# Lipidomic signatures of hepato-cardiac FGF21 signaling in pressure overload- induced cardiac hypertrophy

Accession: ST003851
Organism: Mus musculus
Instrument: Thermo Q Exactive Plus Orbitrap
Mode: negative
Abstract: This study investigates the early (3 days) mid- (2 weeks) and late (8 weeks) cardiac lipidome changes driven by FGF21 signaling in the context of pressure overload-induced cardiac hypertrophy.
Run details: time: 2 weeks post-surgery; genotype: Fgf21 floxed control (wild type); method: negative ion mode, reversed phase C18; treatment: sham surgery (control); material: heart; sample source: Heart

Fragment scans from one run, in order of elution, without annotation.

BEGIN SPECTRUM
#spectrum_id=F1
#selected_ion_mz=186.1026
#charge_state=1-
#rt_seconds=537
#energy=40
ProductMz | INTENSITY %
86.941 | 3
92.994 | 4
97.132 | 2
97.930 | 3
99.924 | 4
108.100 | 3
112.974 | 3
116.994 | 5
125.096 | 3
132.898 | 3
142.897 | 9
145.076 | 5
153.955 | 2
158.892 | 4
166.992 | 4
170.071 | 20
186.103 | 100
END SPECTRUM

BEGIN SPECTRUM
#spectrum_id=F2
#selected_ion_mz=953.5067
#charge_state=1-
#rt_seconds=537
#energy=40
ProductMz | INTENSITY %
89.924 | 16
90.922 | 44
90.932 | 95
91.930 | 86
93.945 | 25
107.925 | 27
109.941 | 25
121.095 | 10
123.006 | 10
147.920 | 12
149.936 | 100
163.015 | 11
192.928 | 18
193.925 | 73
302.787 | 12
548.601 | 12
714.114 | 13
748.103 | 12
935.725 | 15
END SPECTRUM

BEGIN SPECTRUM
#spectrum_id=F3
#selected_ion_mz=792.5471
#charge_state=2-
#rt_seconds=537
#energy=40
ProductMz | INTENSITY %
140.010 | 6
162.744 | 2
163.040 | 2
196.037 | 3
210.819 | 2
279.232 | 4
283.236 | 3
283.267 | 20
284.271 | 20
285.270 | 7
298.507 | 2
327.233 | 18
328.236 | 25
329.241 | 14
333.280 | 3
449.350 | 3
481.314 | 5
482.317 | 4
792.548 | 100
1157.230 | 3
END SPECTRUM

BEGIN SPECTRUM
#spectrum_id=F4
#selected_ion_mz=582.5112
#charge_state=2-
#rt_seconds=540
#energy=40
ProductMz | INTENSITY %
100.009 | 9
108.527 | 9
121.099 | 11
173.460 | 12
237.223 | 12
280.265 | 28
352.037 | 12
361.769 | 12
458.373 | 12
475.874 | 11
536.504 | 100
727.185 | 12
1019.327 | 14
END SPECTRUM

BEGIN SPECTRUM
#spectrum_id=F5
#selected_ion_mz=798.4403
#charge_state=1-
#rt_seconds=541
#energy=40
ProductMz | INTENSITY %
78.958 | 93
99.924 | 28
179.892 | 25
189.777 | 13
196.894 | 51
210.251 | 14
214.261 | 14
223.053 | 14
279.234 | 23
349.061 | 14
375.234 | 21
397.333 | 16
679.936 | 16
738.399 | 26
780.425 | 20
798.440 | 100
END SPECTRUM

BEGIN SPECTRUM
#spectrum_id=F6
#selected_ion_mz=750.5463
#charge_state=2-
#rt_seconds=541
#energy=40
ProductMz | INTENSITY %
140.011 | 6
241.217 | 6
255.234 | 4
285.257 | 3
303.232 | 5
304.236 | 1
315.705 | 1
329.249 | 65
330.252 | 4
331.255 | 2
377.247 | 3
420.289 | 5
438.298 | 15
690.547 | 8
750.545 | 100
END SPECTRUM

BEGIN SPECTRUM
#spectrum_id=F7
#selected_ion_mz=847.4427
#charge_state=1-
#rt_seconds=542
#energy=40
ProductMz | INTENSITY %
64.961 | 6
78.958 | 100
80.048 | 6
152.051 | 6
155.903 | 7
187.891 | 10
217.935 | 9
260.986 | 7
493.202 | 12
495.218 | 18
511.212 | 23
539.205 | 47
755.436 | 27
END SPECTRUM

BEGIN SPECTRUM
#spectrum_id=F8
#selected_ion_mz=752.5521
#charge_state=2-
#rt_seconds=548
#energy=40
ProductMz | INTENSITY %
122.948 | 3
140.011 | 6
164.995 | 3
180.875 | 4
192.056 | 3
251.440 | 3
303.233 | 5
329.249 | 21
330.253 | 36
331.254 | 19
439.303 | 5
692.556 | 4
739.365 | 4
752.552 | 100
876.626 | 4
945.344 | 4
1008.459 | 4
1151.353 | 4
END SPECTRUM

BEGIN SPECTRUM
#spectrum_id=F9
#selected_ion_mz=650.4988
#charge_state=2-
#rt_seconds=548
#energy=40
ProductMz | INTENSITY %
90.612 | 6
112.181 | 7
112.984 | 100
193.930 | 7
236.577 | 7
282.830 | 6
523.001 | 7
533.702 | 8
END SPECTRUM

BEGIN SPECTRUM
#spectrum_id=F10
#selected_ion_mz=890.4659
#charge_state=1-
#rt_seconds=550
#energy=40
ProductMz | INTENSITY %
78.957 | 100
99.924 | 32
114.948 | 10
115.919 | 26
141.959 | 13
152.995 | 16
179.891 | 27
196.038 | 9
196.894 | 43
283.264 | 34
389.924 | 10
546.229 | 10
653.397 | 10
830.427 | 15
890.465 | 43
END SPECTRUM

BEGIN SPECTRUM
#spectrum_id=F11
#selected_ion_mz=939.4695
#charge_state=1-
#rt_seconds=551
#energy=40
ProductMz | INTENSITY %
75.934 | 7
78.957 | 100
84.865 | 5
152.011 | 7
196.038 | 13
232.825 | 5
245.013 | 6
270.966 | 9
283.266 | 8
302.086 | 6
480.304 | 7
539.242 | 12
555.236 | 8
583.232 | 36
847.462 | 14
869.465 | 8
END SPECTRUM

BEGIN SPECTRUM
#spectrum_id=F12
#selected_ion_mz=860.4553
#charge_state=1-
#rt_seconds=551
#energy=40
ProductMz | INTENSITY %
78.958 | 100
99.924 | 28
100.945 | 19
111.939 | 9
115.919 | 15
179.892 | 36
180.899 | 13
196.895 | 61
253.254 | 22
390.114 | 11
453.117 | 11
507.118 | 12
516.217 | 31
525.253 | 10
800.420 | 13
842.448 | 20
851.980 | 12
854.069 | 13
860.454 | 35
END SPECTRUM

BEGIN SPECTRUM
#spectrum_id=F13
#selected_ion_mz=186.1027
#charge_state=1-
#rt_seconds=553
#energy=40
ProductMz | INTENSITY %
92.994 | 4
99.924 | 5
116.994 | 3
145.076 | 4
158.892 | 5
164.131 | 3
166.992 | 4
170.071 | 23
184.144 | 3
186.103 | 100
END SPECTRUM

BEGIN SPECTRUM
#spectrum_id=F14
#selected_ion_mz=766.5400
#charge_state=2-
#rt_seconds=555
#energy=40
ProductMz | INTENSITY %
125.236 | 4
140.010 | 8
221.276 | 5
255.233 | 49
305.250 | 6
331.265 | 100
370.936 | 5
396.246 | 5
407.537 | 5
452.280 | 6
602.135 | 5
735.911 | 5
766.543 | 94
922.436 | 5
END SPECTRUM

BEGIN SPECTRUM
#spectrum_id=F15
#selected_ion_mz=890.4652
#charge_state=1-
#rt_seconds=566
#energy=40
ProductMz | INTENSITY %
62.962 | 3
78.957 | 100
96.968 | 3
99.924 | 31
114.948 | 7
115.919 | 16
116.927 | 6
141.959 | 9
152.995 | 13
163.896 | 2
178.883 | 3
179.891 | 27
180.899 | 10
194.878 | 3
196.037 | 5
196.894 | 43
204.923 | 3
205.931 | 2
222.934 | 4
247.942 | 3
279.968 | 2
283.264 | 31
327.232 | 3
419.255 | 4
463.154 | 4
544.211 | 3
546.148 | 3
546.229 | 23
564.242 | 5
588.179 | 3
747.505 | 2
788.526 | 3
830.420 | 16
872.455 | 18
886.433 | 2
890.464 | 51
END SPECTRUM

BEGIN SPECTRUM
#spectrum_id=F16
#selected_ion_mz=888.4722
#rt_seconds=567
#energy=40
ProductMz | INTENSITY %
77.107 | 11
78.958 | 100
87.026 | 13
97.930 | 33
113.925 | 20
177.896 | 29
194.900 | 52
283.263 | 36
544.239 | 30
638.003 | 14
870.466 | 23
888.468 | 67
END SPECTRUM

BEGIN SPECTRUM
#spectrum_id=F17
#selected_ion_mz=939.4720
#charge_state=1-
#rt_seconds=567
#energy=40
ProductMz | INTENSITY %
78.957 | 100
105.115 | 6
175.192 | 7
175.208 | 6
196.037 | 10
252.955 | 6
283.265 | 18
284.267 | 7
288.978 | 6
314.942 | 8
480.310 | 9
481.309 | 9
539.246 | 11
555.237 | 8
583.233 | 25
752.836 | 6
847.457 | 20
END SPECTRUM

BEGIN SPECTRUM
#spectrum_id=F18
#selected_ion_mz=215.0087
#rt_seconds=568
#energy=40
ProductMz | INTENSITY %
128.994 | 4
130.993 | 3
144.008 | 13
155.083 | 2
166.992 | 9
194.987 | 6
195.006 | 3
215.010 | 100
END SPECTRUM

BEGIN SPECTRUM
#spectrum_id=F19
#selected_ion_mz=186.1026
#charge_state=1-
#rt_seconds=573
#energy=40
ProductMz | INTENSITY %
92.994 | 3
99.924 | 3
116.995 | 5
142.898 | 4
145.076 | 5
158.892 | 4
166.992 | 5
170.071 | 19
186.103 | 100
END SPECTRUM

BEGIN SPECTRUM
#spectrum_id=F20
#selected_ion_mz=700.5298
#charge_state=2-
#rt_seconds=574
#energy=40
ProductMz | INTENSITY %
140.010 | 3
219.748 | 2
279.233 | 100
420.291 | 4
438.299 | 8
700.531 | 59
707.259 | 2
866.044 | 3
906.678 | 2
1339.121 | 2
END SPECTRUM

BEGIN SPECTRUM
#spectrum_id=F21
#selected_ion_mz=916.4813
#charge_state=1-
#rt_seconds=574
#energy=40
ProductMz | INTENSITY %
78.957 | 100
81.091 | 14
99.009 | 17
99.924 | 21
115.920 | 16
179.892 | 27
196.894 | 26
263.812 | 17
309.281 | 40
312.170 | 16
471.307 | 17
916.479 | 43
END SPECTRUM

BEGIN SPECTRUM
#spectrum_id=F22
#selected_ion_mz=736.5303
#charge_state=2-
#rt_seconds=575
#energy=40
ProductMz | INTENSITY %
140.011 | 7
166.322 | 4
187.106 | 5
189.827 | 6
196.037 | 9
203.515 | 4
208.518 | 4
253.254 | 6
259.243 | 7
303.233 | 99
432.291 | 7
450.299 | 23
631.967 | 6
736.530 | 100
812.274 | 5
1071.936 | 5
END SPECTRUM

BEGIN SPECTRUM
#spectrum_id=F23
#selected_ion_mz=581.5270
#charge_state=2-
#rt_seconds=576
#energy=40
ProductMz | INTENSITY %
97.660 | 38
107.278 | 38
135.583 | 46
191.158 | 38
227.969 | 44
297.291 | 54
486.007 | 44
535.520 | 100
553.372 | 54
1078.011 | 49
END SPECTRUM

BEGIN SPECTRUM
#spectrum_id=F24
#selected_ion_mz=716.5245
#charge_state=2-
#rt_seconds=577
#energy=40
ProductMz | INTENSITY %
140.010 | 4
255.207 | 3
255.233 | 52
281.248 | 100
654.360 | 2
716.524 | 62
1103.229 | 2
END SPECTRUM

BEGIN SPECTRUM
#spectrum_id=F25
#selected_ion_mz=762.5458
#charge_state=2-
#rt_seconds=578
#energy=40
ProductMz | INTENSITY %
110.560 | 3
130.773 | 3
136.092 | 3
140.011 | 6
181.231 | 3
196.037 | 4
255.233 | 11
283.242 | 10
297.759 | 4
298.126 | 3
327.233 | 30
329.249 | 53
366.982 | 4
441.672 | 4
450.299 | 9
452.312 | 10
756.815 | 3
762.546 | 100
END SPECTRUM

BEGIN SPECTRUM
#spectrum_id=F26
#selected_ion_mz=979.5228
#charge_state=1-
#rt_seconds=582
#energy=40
ProductMz | INTENSITY %
89.924 | 16
90.922 | 53
90.932 | 97
91.930 | 84
93.946 | 19
107.925 | 40
109.941 | 17
140.941 | 8
142.041 | 8
146.922 | 12
149.936 | 100
192.927 | 17
193.926 | 52
777.141 | 10
917.836 | 10
END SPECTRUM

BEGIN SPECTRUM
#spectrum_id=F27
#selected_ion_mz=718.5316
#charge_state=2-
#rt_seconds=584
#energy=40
ProductMz | INTENSITY %
229.057 | 4
255.233 | 40
256.236 | 29
257.240 | 17
281.249 | 61
282.252 | 67
283.255 | 33
308.846 | 5
455.061 | 4
486.731 | 4
718.531 | 100
830.061 | 5
1131.098 | 5
END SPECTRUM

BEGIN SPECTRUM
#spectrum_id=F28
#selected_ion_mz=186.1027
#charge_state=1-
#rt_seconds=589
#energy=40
ProductMz | INTENSITY %
61.090 | 2
92.994 | 4
97.930 | 5
99.924 | 3
101.967 | 2
116.994 | 6
122.885 | 2
142.897 | 4
145.076 | 6
158.892 | 5
166.991 | 3
170.071 | 21
186.103 | 100
END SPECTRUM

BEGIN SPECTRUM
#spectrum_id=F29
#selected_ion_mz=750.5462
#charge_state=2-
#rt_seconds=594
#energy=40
ProductMz | INTENSITY %
107.416 | 3
120.126 | 3
140.011 | 5
153.844 | 4
158.049 | 4
175.587 | 3
179.065 | 4
221.105 | 4
257.229 | 4
301.217 | 36
305.248 | 45
318.961 | 4
329.249 | 6
466.327 | 6
583.046 | 4
750.546 | 100
930.839 | 5
1222.909 | 5
END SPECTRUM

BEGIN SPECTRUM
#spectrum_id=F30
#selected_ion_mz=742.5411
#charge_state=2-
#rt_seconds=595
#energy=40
ProductMz | INTENSITY %
140.010 | 4
196.038 | 2
279.232 | 5
281.248 | 100
283.263 | 3
478.295 | 3
742.541 | 43
END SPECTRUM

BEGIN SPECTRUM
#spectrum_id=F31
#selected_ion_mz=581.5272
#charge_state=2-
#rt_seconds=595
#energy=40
ProductMz | INTENSITY %
116.927 | 38
131.212 | 40
149.192 | 38
158.567 | 37
204.801 | 50
273.028 | 40
297.292 | 43
360.165 | 49
535.149 | 50
535.523 | 100
END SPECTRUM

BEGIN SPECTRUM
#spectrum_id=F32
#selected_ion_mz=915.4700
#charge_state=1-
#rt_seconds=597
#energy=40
ProductMz | INTENSITY %
76.075 | 4
78.957 | 100
122.000 | 5
139.906 | 6
140.010 | 6
152.995 | 6
187.892 | 7
194.022 | 5
196.037 | 15
270.968 | 13
283.264 | 16
288.975 | 7
303.320 | 5
314.797 | 5
481.313 | 6
511.073 | 5
539.245 | 20
555.237 | 11
583.233 | 50
603.203 | 17
646.226 | 5
823.459 | 20
END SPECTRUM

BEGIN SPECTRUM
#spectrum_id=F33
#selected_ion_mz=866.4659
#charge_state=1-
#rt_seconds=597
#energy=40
ProductMz | INTENSITY %
62.000 | 5
76.081 | 5
76.905 | 4
78.957 | 100
96.968 | 6
99.924 | 35
108.874 | 5
114.948 | 11
115.919 | 19
141.959 | 12
143.042 | 5
152.995 | 15
163.846 | 5
179.891 | 32
194.877 | 6
196.038 | 6
196.894 | 47
256.250 | 6
283.264 | 28
303.233 | 6
315.679 | 5
341.683 | 5
427.273 | 5
546.229 | 14
806.424 | 18
823.452 | 6
848.461 | 12
855.411 | 6
866.466 | 71
END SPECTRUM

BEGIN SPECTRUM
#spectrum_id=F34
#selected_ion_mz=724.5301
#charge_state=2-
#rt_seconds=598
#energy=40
ProductMz | INTENSITY %
140.011 | 5
156.323 | 5
163.357 | 5
173.634 | 5
274.817 | 5
277.217 | 64
279.233 | 37
281.249 | 5
305.248 | 53
358.811 | 5
430.634 | 5
436.283 | 5
464.318 | 9
607.767 | 7
724.531 | 100
END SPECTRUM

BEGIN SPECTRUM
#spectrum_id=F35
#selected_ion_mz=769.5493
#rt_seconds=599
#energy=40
ProductMz | INTENSITY %
74.091 | 9
78.957 | 45
82.973 | 6
140.011 | 14
198.041 | 6
217.920 | 7
283.265 | 35
284.267 | 54
285.272 | 29
286.274 | 14
303.233 | 64
304.237 | 100
305.239 | 67
306.244 | 31
481.312 | 10
482.316 | 9
524.638 | 7
769.554 | 54
END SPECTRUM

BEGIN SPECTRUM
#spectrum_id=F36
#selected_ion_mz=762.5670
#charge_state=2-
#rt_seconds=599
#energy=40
ProductMz | INTENSITY %
127.597 | 2
253.256 | 2
255.233 | 100
285.257 | 3
327.232 | 3
329.249 | 35
353.778 | 2
414.035 | 2
440.980 | 2
446.303 | 3
450.300 | 6
464.316 | 5
702.546 | 87
END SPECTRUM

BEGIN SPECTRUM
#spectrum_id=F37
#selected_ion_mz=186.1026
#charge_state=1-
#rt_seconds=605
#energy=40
ProductMz | INTENSITY %
116.994 | 4
145.076 | 7
158.892 | 5
170.071 | 20
186.103 | 100
END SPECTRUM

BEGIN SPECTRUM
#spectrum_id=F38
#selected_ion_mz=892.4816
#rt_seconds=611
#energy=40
ProductMz | INTENSITY %
78.958 | 90
99.924 | 21
114.948 | 5
115.920 | 9
122.000 | 4
141.959 | 8
152.995 | 10
168.042 | 7
179.891 | 18
180.899 | 5
196.894 | 30
201.806 | 3
279.256 | 4
283.238 | 19
283.269 | 7
297.280 | 70
327.233 | 100
419.261 | 5
463.148 | 4
522.359 | 8
686.920 | 5
770.017 | 4
832.441 | 12
832.588 | 92
874.483 | 9
892.481 | 41
END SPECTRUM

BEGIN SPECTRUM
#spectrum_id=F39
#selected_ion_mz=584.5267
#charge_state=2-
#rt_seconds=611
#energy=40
ProductMz | INTENSITY %
98.254 | 26
160.090 | 23
193.044 | 25
280.262 | 36
296.744 | 31
538.522 | 100
660.281 | 32
END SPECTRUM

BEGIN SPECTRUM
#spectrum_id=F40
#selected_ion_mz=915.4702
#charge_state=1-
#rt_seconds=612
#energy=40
ProductMz | INTENSITY %
78.957 | 100
98.992 | 4
140.010 | 6
152.011 | 6
155.901 | 7
171.897 | 5
187.891 | 4
196.038 | 12
240.957 | 5
270.966 | 9
283.263 | 16
288.976 | 7
323.033 | 5
349.135 | 5
435.446 | 5
481.311 | 6
537.228 | 11
539.242 | 14
555.238 | 11
583.233 | 42
603.207 | 9
823.458 | 20
END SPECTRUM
